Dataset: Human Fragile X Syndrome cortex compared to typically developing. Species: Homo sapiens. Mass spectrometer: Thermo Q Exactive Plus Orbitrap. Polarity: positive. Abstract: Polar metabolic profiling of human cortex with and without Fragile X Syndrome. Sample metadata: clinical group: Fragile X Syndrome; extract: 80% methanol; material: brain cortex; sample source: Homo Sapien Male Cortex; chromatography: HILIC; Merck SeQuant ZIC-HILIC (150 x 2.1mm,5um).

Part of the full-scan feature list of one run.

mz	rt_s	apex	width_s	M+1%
271.054	659	1.4e5	16	-
245.077	659	9.0e4	16	-
171.138	659	8.8e4	67	-
219.170	659	7.5e4	15	-
179.991	659	5.4e4	29	-
175.131	659	4.9e4	48	-
130.123	659	4.8e4	19	-
287.028	659	3.6e4	9	-
249.072	661	4.8e5	18	9
120.102	661	7.1e4	69	-
754.958	661	6.8e4	19	-
146.081	661	5.0e4	34	-
152.057	662	1.7e5	35	-
184.181	662	9.8e4	79	-
213.160	662	7.2e4	77	-
428.275	662	7.0e4	61	-
339.264	662	6.9e4	57	-
161.096	662	6.8e4	60	-
650.899	662	6.0e4	12	-
134.045	662	4.9e4	12	-
123.081	662	4.2e4	47	-
284.197	663	2.0e5	80	-
324.217	663	7.8e4	76	-
212.085	663	7.5e4	63	-
95.086	663	6.8e4	64	-
118.091	663	4.7e4	44	-
144.102	665	5.5e4	18	-
466.014	666	2.1e5	20	-
215.154	668	4.7e5	7	-
884.893	668	1.4e5	29	-
279.093	668	1.2e5	74	-
932.996	668	1.1e5	22	-
183.186	668	1.1e5	44	-
840.597	668	9.5e4	25	-
156.158	668	9.0e4	66	-
933.108	668	7.3e4	10	-
94.066	668	5.9e4	16	-
113.060	668	5.0e4	50	-
199.170	668	4.4e4	16	-
840.400	669	1.5e5	18	-
295.059	669	1.3e5	19	-
932.830	669	9.9e4	13	-
883.785	669	9.2e4	12	-
714.559	669	8.2e4	19	-
933.054	669	7.5e4	7	-
179.049	669	6.2e4	44	-
628.204	669	4.4e4	12	-
933.831	671	4.5e5	20	-
202.997	671	1.4e5	22	-
840.550	671	9.9e4	23	-
934.552	671	7.4e4	10	-
840.350	671	6.8e4	20	-
712.006	671	6.2e4	7	-
266.966	671	5.3e4	26	-
988.761	672	4.8e5	20	-
988.702	672	4.3e5	22	-
988.525	672	3.6e5	18	-
215.016	672	3.5e5	22	-
884.840	672	2.2e5	22	-
884.471	672	1.7e5	12	-
933.497	672	1.6e5	25	163
256.030	672	7.8e4	19	-
705.055	672	7.3e4	20	-
198.943	672	5.9e4	26	-
115.095	672	4.9e4	32	-
360.069	672	4.8e4	13	-
988.643	674	4.4e5	19	-
988.937	674	2.9e5	12	-
627.201	674	2.8e5	16	-
988.466	674	2.6e5	23	-
934.053	674	2.2e5	23	-
991.116	674	8.2e4	13	-
935.164	674	7.5e4	9	-
212.087	674	7.5e4	13	-
147.065	674	6.6e4	66	-
262.888	674	6.6e4	15	-
933.775	675	4.8e5	29	-
988.584	675	4.2e5	22	25
933.886	675	4.2e5	19	-
933.608	675	3.5e5	25	60
988.879	675	3.4e5	16	-
142.939	675	1.6e5	23	-
164.128	675	1.5e5	37	-
883.733	675	7.5e4	15	-
933.664	677	3.9e5	18	-
988.820	677	3.8e5	16	-
659.670	677	1.7e5	22	-
988.996	677	1.5e5	28	-
884.945	677	1.4e5	22	-
989.760	677	1.3e5	7	-
988.290	677	1.3e5	13	-
884.420	677	9.7e4	10	-
934.385	677	7.3e4	10	-
316.285	677	5.8e4	61	-
479.198	677	5.4e4	7	-
145.134	677	4.1e4	13	-
933.942	678	2.8e5	31	-
884.629	678	2.7e5	22	-
884.788	678	2.4e5	23	-
933.441	678	1.4e5	22	56
714.977	678	7.4e4	16	-
933.719	680	4.6e5	19	-
933.552	680	3.5e5	15	-
464.081	680	1.5e5	20	-
164.921	680	8.2e4	26	-
884.682	681	2.4e5	26	-
988.408	681	2.4e5	23	-
932.775	681	1.2e5	13	-
800.619	681	1.1e5	9	-
884.577	682	2.3e5	18	-
606.084	682	2.2e5	19	-
130.086	682	1.1e5	23	-
932.719	682	9.8e4	12	-
628.068	682	7.6e4	10	-
286.238	682	6.0e4	57	-
158.165	682	5.6e4	10	-
95.061	684	1.3e5	61	-
934.163	684	9.3e4	19	-
330.073	684	8.7e4	16	-
83.015	684	6.9e4	64	-
124.059	685	1.3e5	155	-
120.089	685	7.8e4	67	-
884.735	687	3.0e5	16	-
705.138	687	1.8e5	20	-
112.087	687	1.5e5	31	-
97.992	687	1.2e5	83	-
191.139	690	2.6e5	16	-
218.150	691	5.5e5	20	-
691.012	691	4.5e5	7	-
712.949	691	2.5e5	12	-
115.087	693	5.9e5	22	-
670.689	693	5.8e5	13	-
651.670	693	4.9e5	15	-
691.165	693	4.8e5	19	-
911.891	693	2.9e5	6	-
651.209	693	2.8e5	10	-
691.255	693	2.4e5	17	-
600.354	693	2.3e5	12	-
876.780	693	1.8e5	19	-
650.820	693	1.3e5	15	-
814.371	694	5.0e5	7	-
670.866	694	4.4e5	9	-
712.512	694	4.3e5	15	-
760.045	694	4.1e5	7	-
712.574	694	4.1e5	17	-
760.113	694	3.5e5	15	-
759.979	694	3.4e5	6	-
735.464	694	3.3e5	23	-
670.392	694	3.1e5	19	-
670.984	694	2.2e5	12	-
949.759	694	2.2e5	15	-
712.233	694	1.9e5	12	-
712.042	694	1.7e5	10	-
712.886	694	1.3e5	13	-
712.637	696	6.4e5	15	-
670.835	696	6.4e5	7	-
691.104	696	5.5e5	9	-
760.079	696	5.5e5	13	-
651.755	696	5.4e5	9	-
712.826	696	4.7e5	6	-
760.147	696	4.5e5	13	-
633.595	696	4.4e5	15	-
633.650	696	4.0e5	15	-
651.726	696	3.9e5	15	-
759.912	696	3.8e5	7	108
814.334	696	3.7e5	19	-
633.540	696	3.4e5	12	-
712.794	696	3.2e5	9	-
786.392	696	3.2e5	4	-
876.819	696	2.7e5	15	-
633.485	696	2.6e5	13	-
876.858	696	2.4e5	20	-
691.345	696	2.4e5	10	-
671.011	696	2.3e5	16	-
712.481	696	2.0e5	20	-
735.884	696	2.0e5	7	-
651.051	696	1.9e5	20	-
669.365	696	1.6e5	9	-
424.102	696	1.5e5	16	-
691.073	697	5.8e5	15	-
735.561	697	5.8e5	10	-
735.527	697	4.9e5	15	-
670.718	697	4.3e5	12	-
670.658	697	3.9e5	7	-
814.227	697	3.3e5	13	-
760.212	697	3.3e5	20	-
616.526	697	3.0e5	12	-
786.460	697	2.8e5	16	-
844.605	697	2.8e5	15	-
876.742	697	2.5e5	12	-
844.345	697	2.1e5	12	-
912.091	697	1.8e5	12	-
633.680	697	1.6e5	15	-
691.194	699	6.3e5	10	-
735.593	699	6.1e5	20	-
712.668	699	5.6e5	16	-
670.747	699	5.6e5	16	-
735.658	699	4.8e5	9	-
690.982	699	4.6e5	17	-
670.895	699	4.3e5	19	-
